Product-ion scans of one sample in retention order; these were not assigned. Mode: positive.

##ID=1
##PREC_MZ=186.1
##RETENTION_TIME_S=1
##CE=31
mass/charge I
77.1 6.1
95.1 10.0
104.1 12.1
110.1 26.9
111.2 4.3
120.0 14.4
123.2 16.7
139.1 11.0
143.0 18.3
151.1 8.7
153.1 4.2
157.1 10.4
167.1 51.1
168.2 30.7
169.1 83.0
170.1 100.0
END

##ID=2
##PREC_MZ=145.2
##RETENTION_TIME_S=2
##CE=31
mass/charge I
85.1 100.0
86.1 5.9
99.1 14.9
102.0 5.7
103.1 5.6
127.1 87.5
END

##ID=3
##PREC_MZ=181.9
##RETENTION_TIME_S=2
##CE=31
mass/charge I
133.1 47.7
134.2 100.0
135.1 38.0
136.2 5.6
163.2 17.3
164.0 35.9
END

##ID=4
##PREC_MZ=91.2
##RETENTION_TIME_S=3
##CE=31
mass/charge I
73.1 100.0
END

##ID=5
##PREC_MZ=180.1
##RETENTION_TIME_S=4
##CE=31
mass/charge I
105.1 5.0
132.4 10.0
133.1 53.4
134.1 64.2
135.1 15.0
137.1 4.4
145.1 4.3
146.9 6.7
151.0 17.7
152.1 12.5
161.1 20.0
162.0 52.1
163.2 100.0
END

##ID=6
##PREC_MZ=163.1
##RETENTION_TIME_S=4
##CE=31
mass/charge I
89.2 24.7
101.3 5.6
105.1 4.1
107.1 100.0
117.1 11.8
118.1 6.8
119.0 4.9
132.0 22.6
134.0 13.6
135.1 5.6
144.2 4.3
145.1 21.3
146.0 33.3
147.0 4.5
END

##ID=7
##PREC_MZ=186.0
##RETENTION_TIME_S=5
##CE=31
mass/charge I
77.1 6.4
95.2 9.6
104.1 10.2
110.1 31.0
111.1 4.5
120.1 13.8
123.2 16.1
138.3 4.5
139.2 12.0
140.2 4.1
143.1 17.4
149.3 5.3
151.2 9.1
153.0 4.1
157.1 13.3
158.2 5.4
167.1 57.2
168.3 33.5
169.1 65.9
170.1 100.0
END

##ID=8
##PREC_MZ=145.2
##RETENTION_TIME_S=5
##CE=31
mass/charge I
85.1 100.0
86.2 6.3
99.1 13.2
102.1 5.5
103.2 5.4
127.1 90.3
END

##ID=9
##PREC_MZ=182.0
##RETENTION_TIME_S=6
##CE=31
mass/charge I
105.1 4.1
133.2 43.4
134.2 100.0
135.1 40.9
136.2 7.8
163.3 14.1
164.0 41.5
END

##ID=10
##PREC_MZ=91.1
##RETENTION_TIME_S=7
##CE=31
mass/charge I
73.1 100.0
END

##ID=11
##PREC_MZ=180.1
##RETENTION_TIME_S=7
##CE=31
mass/charge I
105.2 5.4
132.3 5.3
133.1 51.8
134.1 61.2
135.1 16.1
147.1 4.0
151.0 14.3
152.1 11.9
161.3 24.6
162.1 44.5
163.2 100.0
END

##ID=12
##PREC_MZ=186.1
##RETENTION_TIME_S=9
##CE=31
mass/charge I
77.1 6.3
95.1 9.6
104.2 11.9
110.2 19.8
120.1 13.4
123.2 13.7
139.1 10.6
140.2 4.6
143.0 18.6
149.1 4.5
151.1 8.0
157.1 10.1
158.1 4.0
167.1 48.4
168.2 24.0
169.0 60.1
170.0 100.0
END

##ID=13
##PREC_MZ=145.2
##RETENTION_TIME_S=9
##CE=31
mass/charge I
85.1 100.0
86.1 6.7
99.1 14.4
102.0 5.9
103.2 6.3
127.0 85.7
END

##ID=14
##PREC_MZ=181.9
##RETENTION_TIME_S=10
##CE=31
mass/charge I
133.2 42.7
134.1 100.0
135.1 40.6
136.2 5.8
154.2 4.3
163.3 16.4
164.0 31.5
END

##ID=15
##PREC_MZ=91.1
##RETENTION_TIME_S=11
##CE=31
mass/charge I
73.1 100.0
END

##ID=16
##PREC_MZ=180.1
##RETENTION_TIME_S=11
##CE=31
mass/charge I
105.1 5.3
123.2 4.1
132.0 5.7
133.1 50.1
134.1 64.0
135.2 14.2
138.2 5.8
145.1 4.8
146.9 5.3
151.0 15.2
152.1 14.0
161.1 16.8
162.0 49.0
163.1 100.0
END

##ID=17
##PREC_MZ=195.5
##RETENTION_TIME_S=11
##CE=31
mass/charge I
89.1 12.5
97.2 4.5
121.2 6.1
133.0 21.9
135.1 12.7
136.1 8.1
137.3 10.1
139.2 7.1
149.1 23.1
150.2 16.6
151.0 32.9
152.0 25.9
153.2 13.5
154.2 19.7
162.9 44.5
164.0 49.0
166.1 5.8
167.1 41.8
168.1 11.7
170.0 6.8
177.2 100.0
178.2 63.6
179.1 10.6
180.3 7.5
END

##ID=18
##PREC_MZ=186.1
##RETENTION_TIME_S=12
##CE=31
mass/charge I
77.1 7.2
95.1 10.4
104.1 11.2
110.1 29.1
111.1 4.8
120.1 12.9
123.1 15.8
139.2 10.5
140.2 4.5
143.0 14.2
149.2 5.3
151.2 8.8
157.1 10.8
158.2 4.0
167.1 50.5
168.3 31.0
169.1 77.7
170.1 100.0
END

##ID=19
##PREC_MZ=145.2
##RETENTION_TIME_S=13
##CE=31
mass/charge I
85.1 100.0
86.2 7.3
99.1 13.5
102.0 5.7
103.1 6.0
126.3 5.1
127.1 80.2
END

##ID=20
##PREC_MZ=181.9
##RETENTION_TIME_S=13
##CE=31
mass/charge I
123.2 4.4
133.2 56.0
134.1 100.0
135.1 46.8
136.1 6.7
154.2 4.9
163.2 19.6
164.0 34.1
165.0 4.7
END

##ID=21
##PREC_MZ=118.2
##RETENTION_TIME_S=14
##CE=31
mass/charge I
59.2 4.8
72.1 100.0
75.0 6.6
90.1 7.3
100.1 19.2
101.2 10.5
118.2 9.1
END

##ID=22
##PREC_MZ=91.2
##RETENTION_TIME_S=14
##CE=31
mass/charge I
73.2 100.0
END

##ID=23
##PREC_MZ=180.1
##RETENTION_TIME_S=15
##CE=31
mass/charge I
132.3 7.7
133.1 49.1
134.1 59.3
135.1 17.8
147.1 5.5
151.1 12.2
152.1 15.3
161.0 16.2
162.0 41.5
163.0 100.0
END

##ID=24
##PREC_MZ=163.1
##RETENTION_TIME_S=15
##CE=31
mass/charge I
89.0 28.7
101.2 6.3
105.2 5.5
107.1 100.0
117.1 12.4
118.0 7.0
119.0 6.4
132.1 24.9
134.0 16.1
135.1 5.2
136.1 6.3
145.1 25.1
146.0 44.7
147.1 4.9
END

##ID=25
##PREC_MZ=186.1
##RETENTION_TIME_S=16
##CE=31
mass/charge I
77.1 6.8
95.1 9.1
104.1 10.7
110.1 23.3
120.1 12.9
123.2 14.3
139.2 12.2
143.0 19.7
149.1 5.8
151.2 8.7
157.1 8.2
167.1 43.9
168.2 25.6
169.1 61.0
170.1 100.0
END

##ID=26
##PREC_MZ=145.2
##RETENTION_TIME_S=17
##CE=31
mass/charge I
85.1 100.0
86.1 6.8
99.1 14.2
102.0 5.0
103.1 6.4
127.0 87.1
END

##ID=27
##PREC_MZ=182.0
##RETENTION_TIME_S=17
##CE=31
mass/charge I
105.1 4.3
133.2 47.6
134.1 100.0
135.1 41.7
136.1 6.9
163.2 18.6
164.0 40.2
END

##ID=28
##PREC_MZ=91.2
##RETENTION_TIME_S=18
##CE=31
mass/charge I
73.1 100.0
END

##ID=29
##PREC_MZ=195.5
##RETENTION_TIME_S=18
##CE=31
mass/charge I
89.1 17.8
97.1 4.5
120.9 4.3
133.1 20.0
135.1 9.4
136.1 7.8
137.2 9.2
139.2 6.8
149.1 16.4
150.1 10.5
151.0 32.7
152.0 30.9
153.2 9.7
154.0 10.7
163.0 43.2
164.0 42.6
167.1 42.2
168.1 15.6
177.1 100.0
178.1 64.8
179.1 16.0
180.2 22.5
181.2 4.9
END

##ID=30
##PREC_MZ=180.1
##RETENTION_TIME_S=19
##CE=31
mass/charge I
105.1 4.0
132.1 5.2
133.1 49.2
134.1 62.5
135.2 20.5
151.1 11.5
152.1 11.8
161.0 13.3
162.0 39.2
163.1 100.0
END

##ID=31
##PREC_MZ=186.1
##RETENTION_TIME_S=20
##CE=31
mass/charge I
77.1 7.0
95.1 10.1
104.1 11.2
110.1 22.0
111.1 4.2
120.0 13.9
123.2 17.8
139.2 9.9
143.0 17.4
151.2 9.3
157.1 9.8
167.1 46.7
168.3 29.4
169.1 72.7
170.0 100.0
END

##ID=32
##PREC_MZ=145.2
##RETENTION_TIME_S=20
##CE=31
mass/charge I
85.1 100.0
86.1 5.9
99.1 16.2
102.0 6.2
103.1 7.5
127.0 92.2
END

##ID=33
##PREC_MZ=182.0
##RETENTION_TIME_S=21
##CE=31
mass/charge I
105.1 4.2
133.1 51.5
134.2 100.0
135.1 42.6
136.1 6.0
154.1 4.6
163.2 20.0
164.0 45.2
END

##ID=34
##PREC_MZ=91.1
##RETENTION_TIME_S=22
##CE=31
mass/charge I
72.3 6.5
73.2 100.0
END

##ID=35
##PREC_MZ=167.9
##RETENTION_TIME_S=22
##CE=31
mass/charge I
81.2 5.0
105.2 10.8
107.1 15.1
109.3 7.3
111.2 10.3
121.1 51.0
122.1 15.7
123.2 19.6
124.1 7.1
125.1 18.2
126.1 4.9
131.1 5.0
135.1 7.6
136.0 4.9
139.1 43.5
140.2 29.2
149.1 76.3
150.0 100.0
151.1 40.1
END

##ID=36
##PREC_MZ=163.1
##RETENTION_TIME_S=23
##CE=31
mass/charge I
89.1 32.0
101.1 6.1
107.1 100.0
117.1 11.8
119.1 6.5
132.0 13.2
133.9 9.4
135.1 5.6
144.0 7.2
145.0 18.3
146.0 29.9
147.0 4.8
END

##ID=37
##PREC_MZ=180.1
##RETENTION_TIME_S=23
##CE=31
mass/charge I
105.2 5.0
123.1 5.4
132.2 8.2
133.2 68.0
134.2 84.4
135.2 20.7
137.2 4.7
145.2 4.9
147.1 7.2
151.0 18.8
152.1 18.5
161.0 17.6
162.0 67.8
163.2 100.0
165.1 4.5
END

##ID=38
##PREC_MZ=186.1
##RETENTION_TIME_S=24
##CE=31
mass/charge I
77.1 6.4
95.2 9.3
104.1 9.5
110.1 23.9
120.1 11.6
123.1 14.2
139.2 9.0
143.0 15.3
151.1 7.6
157.1 10.2
158.1 4.2
167.0 43.8
168.2 23.1
169.1 60.4
170.1 100.0
END

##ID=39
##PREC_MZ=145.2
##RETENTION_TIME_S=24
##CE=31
mass/charge I
85.1 100.0
86.1 6.5
99.1 11.9
102.0 6.8
103.1 6.7
127.0 83.6
END

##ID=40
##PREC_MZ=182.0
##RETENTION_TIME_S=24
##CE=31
mass/charge I
105.2 5.3
133.1 51.8
134.1 100.0
135.1 42.7
136.2 6.2
154.2 4.2
163.3 21.8
163.9 44.3
165.1 4.9
END

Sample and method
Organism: Rattus norvegicus
Mass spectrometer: Thermo Q Exactive Orbitrap
Sample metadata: material: brain tissue; method: positive mode, reversed phase C18-PFP; chromatography: Reversed phase; ACE Excel 2 C18-PFP (100 x 2.1mm, 2um)
Title: Cocaine administration and withdrawal
